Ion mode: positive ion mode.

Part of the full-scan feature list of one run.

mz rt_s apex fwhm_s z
115.966 723 3.0e1 23 -
459.330 723 3.5e1 9 -
441.367 723 1.9e1 5 -
542.418 723 1.5e1 6 -
576.410 724 1.7e1 3 -
113.018 724 2.3e1 5 -
542.432 724 1.7e1 6 -
433.243 724 1.7e1 4 -
111.971 724 1.1e1 4 -
411.344 725 1.9e1 5 -
577.395 725 1.5e1 6 -
241.889 726 2.8e1 11 -
128.954 726 2.6e1 5 -
485.397 726 2.1e1 4 -
184.989 726 4.1e1 11 -
165.989 726 1.4e1 4 -
140.956 726 1.3e1 5 -
467.363 727 2.0e1 6 -
223.991 727 1.6e1 7 -
499.381 727 1.3e1 5 -
352.318 727 1.3e1 3 -
101.072 727 5.1e0 6 -
402.290 727 2.3e1 4 -
493.323 727 1.6e1 5 -
117.962 727 1.0e1 7 -
534.382 727 9.1e0 3 -
169.977 727 8.1e0 4 -
371.281 728 4.6e1 8 -
243.884 728 2.2e1 9 -
572.444 728 2.1e1 3 -
446.321 728 1.9e1 6 -
579.288 728 2.6e1 6 -
441.365 729 2.4e1 5 -
327.261 729 2.2e1 9 -
145.955 729 1.6e1 3 -
140.956 729 1.3e1 5 -
100.011 729 1.2e1 3 -
586.473 729 7.1e0 5 -
137.962 729 6.1e0 4 -
144.988 729 1.0e1 9 -
110.516 730 7.0e0 4 -
112.967 730 1.2e1 5 -
459.328 731 2.6e1 8 -
313.916 731 6.4e0 5 -
459.338 732 2.4e1 5 -
113.013 732 2.5e1 4 -
112.518 732 2.3e1 10 -
261.231 732 1.3e1 8 -
436.279 732 1.1e1 3 -
498.060 732 4.1e0 4 -
336.303 733 3.4e1 6 -
165.987 733 2.3e1 17 -
282.909 733 9.1e0 5 -
425.362 733 9.1e0 5 -
260.899 733 6.1e0 4 -
433.240 734 1.5e1 8 -
128.955 734 2.6e1 17 -
125.963 734 1.0e1 4 -
108.959 734 4.1e0 4 -
537.337 735 6.1e0 5 -
101.956 735 3.3e0 5 -
155.974 735 6.1e0 4 -
159.970 736 9.6e0 4 -
517.373 736 6.1e0 4 -
399.259 736 4.1e0 4 -
243.884 737 2.5e1 9 -
130.970 737 2.1e1 6 -
241.886 737 2.9e1 5 -
101.011 737 1.2e1 4 -
561.386 737 6.1e0 6 -
110.019 738 4.5e1 11 -
142.990 738 1.4e1 11 -
350.309 739 1.3e1 3 -
313.906 739 7.7e0 6 -
371.282 740 3.1e1 4 -
110.523 740 9.1e0 4 -
349.296 740 2.1e1 4 -
108.965 740 6.1e0 3 -
124.959 740 4.1e0 5 -
140.994 741 2.8e1 3 -
151.983 741 5.1e0 4 -
341.361 741 8.1e0 4 -
114.969 741 4.1e0 4 -
156.990 742 1.2e1 5 -
513.411 742 6.0e0 5 -
140.962 742 1.1e1 3 -
493.316 742 6.1e0 5 -
187.975 742 5.1e0 3 -
480.310 743 2.8e1 4 -
100.014 743 2.1e1 3 -
350.320 743 7.1e0 3 -
113.016 743 2.1e1 25 -
380.344 744 1.0e1 6 -
146.984 744 8.0e0 3 -
415.309 744 2.1e1 6 -
159.970 744 1.3e1 5 -
424.366 744 7.9e0 4 -
101.071 745 1.1e1 14 -
289.652 745 7.1e0 3 -
143.961 746 3.8e1 15 -
100.012 746 1.2e1 6 -
100.957 746 6.3e0 7 -
241.887 746 3.4e1 5 -
153.979 747 1.3e1 6 -
306.892 747 7.1e0 4 -
103.961 747 5.4e0 4 -
111.522 747 4.1e1 53 -
256.915 747 1.2e1 14 -
169.979 748 9.1e0 4 -
165.990 748 1.8e1 5 -
149.986 748 4.1e0 6 -
556.448 749 2.6e1 8 -
243.882 749 2.0e1 4 -
288.913 749 4.1e0 3 -
141.000 749 2.8e1 3 -
243.891 749 2.6e1 5 -
144.985 749 1.7e1 4 -
562.401 749 4.1e0 5 -
381.088 750 5.0e0 4 -
140.958 751 1.9e1 6 -
101.008 751 9.1e0 3 -
526.410 751 7.1e0 4 -
102.030 751 6.1e0 6 -
314.920 751 5.0e0 6 -
111.337 751 3.0e0 5 -
145.954 752 1.4e1 4 -
101.508 752 9.1e0 4 -
453.369 752 5.1e0 2 -
109.966 752 4.1e0 4 -
114.018 752 8.1e0 8 -
109.517 752 7.1e0 6 -
149.027 753 2.8e1 5 -
154.963 753 1.7e1 5 -
125.968 753 1.5e1 4 -
112.961 753 1.1e1 3 -
213.895 753 9.1e0 4 -
112.518 754 3.1e1 13 -
146.975 754 4.1e0 3 -
117.962 755 1.5e1 11 -
482.410 755 9.5e0 4 -
468.393 755 3.8e1 6 -
140.994 755 3.2e1 3 -
101.073 755 1.5e1 12 -
138.968 755 1.2e1 3 -
100.011 756 1.8e1 3 -
167.999 756 6.1e0 4 -
102.507 756 6.1e0 8 -
154.994 756 1.6e1 5 -
284.916 756 1.5e1 5 -
108.963 757 1.1e1 5 -
245.882 757 1.0e1 5 -
159.964 757 8.1e0 6 -
512.411 757 4.4e1 6 -
556.441 757 2.3e1 8 1
600.473 757 8.1e0 5 -
101.006 757 5.1e0 5 -
127.969 757 4.1e0 4 -
338.278 758 1.3e1 3 -
130.006 758 4.1e0 5 -
512.422 759 3.8e1 9 -
588.378 759 6.1e0 6 -
451.358 760 1.9e1 4 -
145.958 760 1.7e1 5 -
130.970 760 1.5e1 8 -
113.966 761 4.3e1 25 -
468.393 761 3.6e1 4 -
430.331 761 1.6e1 8 -
424.370 761 1.8e1 6 -
510.281 761 8.5e0 3 -
141.959 762 4.4e1 7 -
112.519 762 2.7e1 4 -
110.526 762 8.1e0 5 -
340.359 762 3.7e1 8 -
517.368 762 2.6e1 6 -
243.894 763 2.4e1 4 -
130.965 763 1.5e1 3 -
125.969 763 1.3e1 6 -
100.954 763 5.1e0 3 -
182.962 763 3.0e1 4 -
451.364 763 2.2e1 4 -
142.995 763 1.2e1 3 -
108.023 763 5.1e0 3 -
124.948 763 3.0e0 3 -
531.279 764 1.5e1 8 -
509.291 765 2.9e1 10 -
165.992 765 2.7e1 6 -
149.986 765 8.1e0 7 -
130.010 765 6.1e0 7 -
158.013 765 5.1e0 4 -
565.212 765 1.1e1 6 -
111.982 765 9.3e0 4 -
166.981 765 6.1e0 5 -
110.981 765 5.4e0 5 -
513.432 766 9.1e0 5 -
110.518 766 7.1e0 8 -
140.957 766 2.4e1 4 -
513.437 766 6.7e0 4 -
169.977 766 6.1e0 5 -
142.991 767 1.8e1 6 -
126.973 767 1.0e1 4 -
